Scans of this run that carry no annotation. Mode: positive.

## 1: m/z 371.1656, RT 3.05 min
tall (over 50%): 348.161 | medium (10 to 50%): 369.188 369.146 356.846 351.041 348.433 337.672 327.878 326.932 321.132 261.005 230.155 207.054 195.055

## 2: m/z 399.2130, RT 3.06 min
tall (over 50%): 399.208 | medium (10 to 50%): 396.704 374.204 349.184 342.108 133.084 | short (up to 10%): 397.224 393.208 376.103 368.882 332.094 306.164 229.090 153.091

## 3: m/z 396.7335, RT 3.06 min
tall (over 50%): 393.202 388.221 374.190 349.180 339.206 307.111 305.155 157.083 133.089 101.062 89.060 | medium (10 to 50%): 394.018 367.058 321.156

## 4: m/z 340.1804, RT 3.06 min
tall (over 50%): 340.178 | medium (10 to 50%): 338.111 329.894 327.087 309.178 303.183 295.096 279.079 248.900 235.096 206.993 181.049 157.086 91.064

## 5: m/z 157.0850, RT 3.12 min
tall (over 50%): 157.083 | short (up to 10%): 121.104 115.967 95.087

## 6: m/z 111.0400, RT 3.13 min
tall (over 50%): 97.027 88.025 | medium (10 to 50%): 100.035 91.028 79.015 78.003 | short (up to 10%): 88.092

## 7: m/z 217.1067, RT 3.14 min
tall (over 50%): 217.103 | medium (10 to 50%): 199.129 183.005 164.079 107.087 | short (up to 10%): 198.957 157.085

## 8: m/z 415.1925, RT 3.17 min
tall (over 50%): 392.188 | medium (10 to 50%): 393.195 392.691 381.199 277.101 251.082 233.071 207.057 | short (up to 10%): 381.694 371.173 326.148 278.101 252.081 189.042

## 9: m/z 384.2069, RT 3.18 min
tall (over 50%): 384.206 | medium (10 to 50%): 382.199 373.716 | short (up to 10%): 381.694 375.135 373.218 337.108 267.105 233.070 188.101 144.076 133.087 117.089 89.063

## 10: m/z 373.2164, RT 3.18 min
tall (over 50%): 177.110 133.088 89.059 | medium (10 to 50%): 373.216 327.207 302.871 283.178 175.092 166.084 137.058 134.089 131.071 90.061 84.056

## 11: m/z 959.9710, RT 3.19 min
tall (over 50%): 959.957 | medium (10 to 50%): 957.995 901.956 756.328 739.606 586.685 521.078 507.997 502.206 490.794 424.315 404.494 394.387 201.074

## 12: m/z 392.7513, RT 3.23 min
tall (over 50%): 177.113 133.087 89.060 | medium (10 to 50%): 283.177 243.146 221.136 188.104 155.099 134.087 117.092 | short (up to 10%): 358.088 327.200 210.114 175.088

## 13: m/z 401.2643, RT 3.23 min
tall (over 50%): 395.225 133.088 | medium (10 to 50%): 384.244 381.187 367.201 283.172 277.101 239.154 233.071 232.128 188.101 177.113 166.089 89.065

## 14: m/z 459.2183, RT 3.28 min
tall (over 50%): 436.715 436.216 | medium (10 to 50%): 457.150 437.219 428.237 425.732 425.222 277.100 251.081 233.072 207.047 189.045 | short (up to 10%): 414.200 392.191

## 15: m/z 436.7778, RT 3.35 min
tall (over 50%): 283.253 239.212 177.159 89.083 | medium (10 to 50%): 430.241 419.178 297.230 277.207 225.225 178.177 164.134 133.120 127.073 93.057

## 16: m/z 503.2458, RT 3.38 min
tall (over 50%): 480.868 480.366 | medium (10 to 50%): 481.368 469.878 469.372 458.344 277.169 251.147 233.131 207.107 | short (up to 10%): 472.883 472.380 470.378 370.769

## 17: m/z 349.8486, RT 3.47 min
tall (over 50%): 349.848 133.086 | medium (10 to 50%): 277.099 233.068 221.137 177.114 89.060 | short (up to 10%): 321.126 303.111 284.178 283.174 196.084 161.067 89.086

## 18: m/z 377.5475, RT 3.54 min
tall (over 50%): 177.113 133.087 89.060 | medium (10 to 50%): 327.201 283.177 233.070 221.140 199.128 155.098 131.070 102.066 | short (up to 10%): 196.086 164.105 124.085

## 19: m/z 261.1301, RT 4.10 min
tall (over 50%): 261.130 | medium (10 to 50%): 258.938 | short (up to 10%): 186.080 169.912

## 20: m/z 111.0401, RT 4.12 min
tall (over 50%): 100.033 97.025 87.007 | medium (10 to 50%): 79.013

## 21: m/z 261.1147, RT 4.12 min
tall (over 50%): 261.118 | short (up to 10%): 249.110 245.169 169.944

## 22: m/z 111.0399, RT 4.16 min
tall (over 50%): 88.023 | medium (10 to 50%): 109.041 105.017 100.029 91.029 74.975

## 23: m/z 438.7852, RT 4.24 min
tall (over 50%): 427.969 419.311 411.200 392.462 380.878 340.953 259.016 218.102 191.123 177.109 168.107 138.090 103.076 87.045

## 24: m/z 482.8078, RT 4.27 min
tall (over 50%): 177.111 133.087 89.061 | medium (10 to 50%): 481.275 415.250 359.184 283.178 224.135 223.154 147.107 131.065 124.080 103.076 101.059

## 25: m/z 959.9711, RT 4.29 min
tall (over 50%): 959.973 921.714 | medium (10 to 50%): 945.461 941.156 939.261 816.731 651.572 650.724 635.503 406.241 327.208 306.078 270.084 209.084

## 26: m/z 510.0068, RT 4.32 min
tall (over 50%): 507.499 507.297 133.084 89.059 | medium (10 to 50%): 508.301 508.003 507.794 481.262 265.161 191.126 190.122 188.102 177.113 147.102

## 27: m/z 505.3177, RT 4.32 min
tall (over 50%): 177.113 133.087 | medium (10 to 50%): 503.298 500.767 429.287 393.415 265.168 262.919 248.192 147.101 146.089 103.076 89.076 89.061

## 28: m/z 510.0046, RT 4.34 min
tall (over 50%): 498.495 177.112 | medium (10 to 50%): 508.298 507.796 507.288 447.854 370.907 312.877 248.917 242.108 208.036 171.098 103.079 89.059

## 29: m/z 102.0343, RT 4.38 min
tall (over 50%): 99.534 97.027 88.024 | medium (10 to 50%): 84.964 | short (up to 10%): 99.665

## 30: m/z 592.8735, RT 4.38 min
tall (over 50%): 592.870 147.105 103.075 | medium (10 to 50%): 568.324 409.207 391.444 375.209 367.110 359.865 191.126 184.126 180.107 177.108 149.142

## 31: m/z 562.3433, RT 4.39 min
tall (over 50%): 560.314 533.289 515.061 348.370 147.103 133.086 133.065 103.073 | medium (10 to 50%): 536.413 436.791 391.206 303.118 212.132 177.110

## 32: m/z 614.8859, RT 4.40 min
tall (over 50%): 614.885 147.101 133.088 103.076 | medium (10 to 50%): 533.280 484.794 450.179 404.153 329.201 295.147 191.132 177.107 117.096 89.058

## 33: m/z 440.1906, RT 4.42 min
tall (over 50%): 440.189 | medium (10 to 50%): 431.684 431.186 367.024 349.007 232.997 | short (up to 10%): 409.027 311.237 311.021 214.989 186.995 177.121 133.086 103.076

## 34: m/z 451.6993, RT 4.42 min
tall (over 50%): 440.692 440.189 | medium (10 to 50%): 441.189 431.681 431.190 367.022 349.004 293.017 233.000 214.989 186.996 | short (up to 10%): 449.273 251.018 189.161

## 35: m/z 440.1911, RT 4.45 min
tall (over 50%): 440.192 | medium (10 to 50%): 435.333 431.181 412.184 367.027 349.012 343.165 325.158 311.027 275.003 243.211 232.991 186.993 133.087

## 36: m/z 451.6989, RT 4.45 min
tall (over 50%): 440.694 440.193 103.078 | medium (10 to 50%): 449.291 449.170 448.783 437.263 413.018 409.338 293.011 263.163 209.167 151.113 140.093

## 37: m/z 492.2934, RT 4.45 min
tall (over 50%): 492.291 | medium (10 to 50%): 489.777 489.285 147.103 103.074 | short (up to 10%): 404.235 319.173 304.169 231.137 221.139 175.096 117.090 89.056 87.045

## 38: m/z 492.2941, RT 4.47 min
tall (over 50%): 492.289 | medium (10 to 50%): 177.116 173.093 147.102 133.088 117.096 103.076 89.062 | short (up to 10%): 490.531 489.822 489.773 489.277 323.848 283.180

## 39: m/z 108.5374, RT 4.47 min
tall (over 50%): 98.513 | medium (10 to 50%): 108.535 99.533 87.001 | short (up to 10%): 77.006

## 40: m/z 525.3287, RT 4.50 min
tall (over 50%): 103.076 | medium (10 to 50%): 456.298 191.126 177.111 161.117 147.104 133.085 117.089 89.063 | short (up to 10%): 457.840 388.145 292.901 235.164 205.143

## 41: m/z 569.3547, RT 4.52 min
tall (over 50%): 147.103 103.074 | medium (10 to 50%): 566.819 536.806 505.294 288.153 205.133 177.110 161.118 151.091 133.086 124.084 117.090 89.060

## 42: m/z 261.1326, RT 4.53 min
tall (over 50%): 261.133 | medium (10 to 50%): 226.113 213.924 183.901 | short (up to 10%): 258.854 242.245 221.079 217.074 167.028

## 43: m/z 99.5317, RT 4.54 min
tall (over 50%): 97.029 | medium (10 to 50%): 91.052 88.025 79.013

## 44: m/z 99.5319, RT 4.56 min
tall (over 50%): 97.028 88.023 87.001 79.018 | medium (10 to 50%): 97.008 80.992

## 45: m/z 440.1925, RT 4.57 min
tall (over 50%): 440.188 | medium (10 to 50%): 437.898 431.168 420.383 368.033 349.896 275.005 270.127 242.056 214.986 177.112 177.009 161.118 89.064

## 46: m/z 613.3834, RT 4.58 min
tall (over 50%): 231.139 177.115 103.076 | medium (10 to 50%): 609.587 507.557 337.880 249.173 246.153 238.158 228.146 185.093 180.103 147.099 117.087

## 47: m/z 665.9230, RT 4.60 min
tall (over 50%): 665.920 147.104 133.084 117.092 103.075 | medium (10 to 50%): 663.931 663.457 662.467 649.354 643.292 590.004 488.720 368.653 221.196

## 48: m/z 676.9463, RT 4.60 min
tall (over 50%): 103.075 | medium (10 to 50%): 675.408 657.377 605.077 448.840 267.178 243.134 221.139 202.107 191.134 161.119 147.102 117.092 89.059

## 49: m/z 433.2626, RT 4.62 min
tall (over 50%): 117.091 103.075 | medium (10 to 50%): 431.753 430.771 388.981 387.853 371.890 267.161 265.152 200.101 171.137 133.090 97.086 89.059

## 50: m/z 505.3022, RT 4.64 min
tall (over 50%): 505.298 | medium (10 to 50%): 103.076 | short (up to 10%): 502.962 498.499 381.246 356.242 319.180 177.113 161.121 147.102 133.086 131.065 117.087 107.072

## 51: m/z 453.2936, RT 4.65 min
tall (over 50%): 117.091 | medium (10 to 50%): 440.693 428.372 297.202 283.171 231.112 224.127 203.150 166.085 147.100 144.090 133.084 103.077 89.059

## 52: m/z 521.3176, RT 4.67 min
tall (over 50%): 521.313 | medium (10 to 50%): 519.325 518.829 518.305 103.075 | short (up to 10%): 507.495 498.500 269.034 177.113 147.103 133.087 129.092 117.091 104.080

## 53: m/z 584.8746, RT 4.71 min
tall (over 50%): 584.873 103.074 | medium (10 to 50%): 582.901 582.397 572.788 261.104 235.157 191.132 177.115 161.116 147.101 133.085 131.104 117.091

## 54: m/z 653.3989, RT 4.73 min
tall (over 50%): 650.909 117.093 103.076 | medium (10 to 50%): 651.416 650.389 610.317 609.326 177.110 175.131 161.116 151.086 147.101 133.085 89.060

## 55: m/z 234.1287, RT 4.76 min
tall (over 50%): 234.129 225.111 222.019 166.925 166.040 | medium (10 to 50%): 217.075 204.001 191.963

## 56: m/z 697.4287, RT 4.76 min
tall (over 50%): 695.428 694.945 147.102 103.075 | medium (10 to 50%): 618.303 561.323 374.239 322.664 206.140 161.160 160.094 158.090 133.085 117.091

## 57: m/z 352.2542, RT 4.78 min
tall (over 50%): 352.252 | short (up to 10%): 350.192 349.691 335.870 327.725 309.210 295.098 283.090 273.889 202.113 184.061 182.048 177.155 171.140

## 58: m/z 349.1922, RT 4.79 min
tall (over 50%): 349.190 | medium (10 to 50%): 347.300 347.188 320.894 319.859 299.905 263.084 233.103 230.109 180.075 178.029 171.138 124.089 100.996

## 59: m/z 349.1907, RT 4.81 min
tall (over 50%): 349.186 | medium (10 to 50%): 347.327 330.021 296.199 290.843 284.191 233.107 231.063 213.245 177.028 176.072 168.961 165.035 158.968

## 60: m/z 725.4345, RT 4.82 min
tall (over 50%): 725.430 | short (up to 10%): 723.452 650.477 609.790 590.285 581.322 510.252 500.778 464.787 430.084 286.948 274.149 219.123 103.074

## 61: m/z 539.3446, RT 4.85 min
tall (over 50%): 177.113 147.103 117.090 103.076 | medium (10 to 50%): 537.290 498.483 285.170 279.179 209.139 205.143 191.126 161.118 133.086 129.096

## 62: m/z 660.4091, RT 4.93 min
tall (over 50%): 658.421 658.373 657.912 253.165 177.113 118.093 103.074 | medium (10 to 50%): 630.699 578.600 451.999 319.693 176.100 163.028 117.089

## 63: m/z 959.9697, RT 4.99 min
tall (over 50%): 959.961 | medium (10 to 50%): 957.871 846.404 726.940 707.761 564.661 515.271 374.125 337.106 250.180 | short (up to 10%): 923.923 875.449 187.025 154.082

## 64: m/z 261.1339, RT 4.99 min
tall (over 50%): 261.131 | medium (10 to 50%): 230.931 | short (up to 10%): 251.923 248.941 241.910 167.025

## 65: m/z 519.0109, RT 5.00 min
tall (over 50%): 507.500 498.495 | medium (10 to 50%): 461.966 454.295 442.473 420.846 407.945 395.485 275.870 227.938 158.118 103.079 89.060 85.064

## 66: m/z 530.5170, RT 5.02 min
tall (over 50%): 147.103 103.074 | medium (10 to 50%): 507.500 498.498 370.932 366.152 355.250 205.140 191.126 177.114 161.123 133.086 117.093 89.059

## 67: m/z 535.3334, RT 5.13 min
tall (over 50%): 535.327 | medium (10 to 50%): 533.334 532.319 147.101 117.090 | short (up to 10%): 521.390 521.032 514.862 384.232 232.130 187.114 133.084 131.109 103.075

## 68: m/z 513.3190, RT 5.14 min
tall (over 50%): 513.313 | medium (10 to 50%): 511.336 510.314 507.501 498.986 457.225 267.166 260.170 256.970 235.156 177.110 175.108 147.106 132.140

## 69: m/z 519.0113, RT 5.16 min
tall (over 50%): 507.501 498.493 | medium (10 to 50%): 519.008 517.302 499.019 399.374 361.172 344.795 262.172 245.156 225.899 177.111 149.095 103.076

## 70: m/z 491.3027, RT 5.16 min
tall (over 50%): 491.304 103.073 | medium (10 to 50%): 442.931 415.017 257.144 226.112 217.072 190.124 159.085 153.126 131.105 130.066 129.090 89.064

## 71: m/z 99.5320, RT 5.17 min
tall (over 50%): 88.021 79.018 | medium (10 to 50%): 97.027 88.062 87.995

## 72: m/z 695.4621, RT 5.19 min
tall (over 50%): 693.953 693.423 437.192 223.157 147.103 103.078 | medium (10 to 50%): 693.260 692.412 691.457 611.306 573.822 556.346 453.167 358.365

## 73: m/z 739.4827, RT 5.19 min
tall (over 50%): 739.480 328.286 | medium (10 to 50%): 737.970 437.191 103.077 | short (up to 10%): 737.443 651.087 618.260 398.873 292.154 221.141 175.133 161.123 147.105

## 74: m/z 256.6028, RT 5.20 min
tall (over 50%): 245.096 169.052 135.079 | medium (10 to 50%): 255.102 251.044 239.161 236.087 227.061 211.079 173.015 133.084 119.089 89.066 84.958

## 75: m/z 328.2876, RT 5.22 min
tall (over 50%): 328.285 | medium (10 to 50%): 148.060 | short (up to 10%): 326.343 285.256 284.260 284.225 260.918 256.264 253.262 183.176 154.052 148.098 130.052 84.046

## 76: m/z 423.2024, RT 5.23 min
tall (over 50%): 423.197 147.104 | medium (10 to 50%): 421.258 408.230 389.363 389.305 343.213 322.206 308.214 239.120 213.105 180.102 177.110 162.112

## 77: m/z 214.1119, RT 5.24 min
tall (over 50%): 162.042 | medium (10 to 50%): 212.201 212.118 211.991 205.145 204.019 195.175 126.899 | short (up to 10%): 203.112

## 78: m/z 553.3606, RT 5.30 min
tall (over 50%): 117.093 103.076 | medium (10 to 50%): 405.474 205.143 199.170 195.124 191.129 177.111 161.119 147.103 134.090 133.084 131.106 89.059

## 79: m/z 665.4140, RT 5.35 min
tall (over 50%): 665.409 | short (up to 10%): 663.874 663.352 655.360 634.071 579.358 564.998 551.786 493.272 442.274 361.393 249.162 103.073 99.988

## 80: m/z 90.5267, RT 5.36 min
tall (over 50%): 88.025 | medium (10 to 50%): 79.017 | short (up to 10%): 88.533

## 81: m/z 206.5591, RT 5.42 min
tall (over 50%): 105.033 | medium (10 to 50%): 197.013 171.960 123.081 105.071 105.005 | short (up to 10%): 179.007

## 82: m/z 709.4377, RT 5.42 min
tall (over 50%): 709.434 | medium (10 to 50%): 161.118 | short (up to 10%): 537.277 363.153 275.147 221.138 205.139 147.100 133.084 131.106 117.092 103.090 103.074 89.060

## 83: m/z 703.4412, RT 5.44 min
tall (over 50%): 703.434 | medium (10 to 50%): 701.454 700.946 147.103 117.090 | short (up to 10%): 700.428 350.886 283.183 275.173 235.150 177.114 133.085 131.110 103.077

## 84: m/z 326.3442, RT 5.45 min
tall (over 50%): 326.345 | medium (10 to 50%): 288.954 | short (up to 10%): 324.319 315.024 311.130 309.086 307.120 306.915 306.876 269.920 205.908 109.100 99.044

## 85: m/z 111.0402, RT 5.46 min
tall (over 50%): 109.040 100.051 99.013 97.050 97.029 90.009 87.005 | medium (10 to 50%): 97.112 91.061 88.030 | short (up to 10%): 101.049

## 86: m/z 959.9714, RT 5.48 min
tall (over 50%): 959.967 | medium (10 to 50%): 923.065 873.255 826.852 780.053 769.241 | short (up to 10%): 927.867 926.827 895.519 812.999 749.548 679.201 564.946 541.306

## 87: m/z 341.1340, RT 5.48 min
tall (over 50%): 341.134 339.250 304.882 | medium (10 to 50%): 339.058 320.900 316.198 305.099 243.160 239.134 208.976 172.940 154.937 136.921 109.099

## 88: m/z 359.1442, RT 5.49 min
tall (over 50%): 359.141 341.129 | medium (10 to 50%): 342.132 211.111 190.951 172.942 | short (up to 10%): 351.059 305.103 281.898 247.936 222.878 208.964 145.045 118.099

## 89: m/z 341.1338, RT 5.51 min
tall (over 50%): 329.898 228.893 190.951 | medium (10 to 50%): 339.244 326.935 287.289 279.189 249.871 225.079 191.015 172.944 163.088 154.929 136.924

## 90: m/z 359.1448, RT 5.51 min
tall (over 50%): 341.132 | medium (10 to 50%): 357.266 357.206 342.129 337.009 304.855 245.144 241.146 235.908 190.958 190.128 172.944 143.107 123.116

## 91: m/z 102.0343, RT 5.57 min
tall (over 50%): 97.028 88.023 | short (up to 10%): 99.926

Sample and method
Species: Homo sapiens
Instrument: maXis
Study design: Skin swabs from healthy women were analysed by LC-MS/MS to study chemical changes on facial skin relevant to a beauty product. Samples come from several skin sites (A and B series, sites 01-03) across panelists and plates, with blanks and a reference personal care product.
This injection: clinical group: healthy; extract: ethanol-water 1:1; material: facial skin swab; method: C18 reverse phase, ESI positive, maXis
Project: Shiseido skin samples
Repository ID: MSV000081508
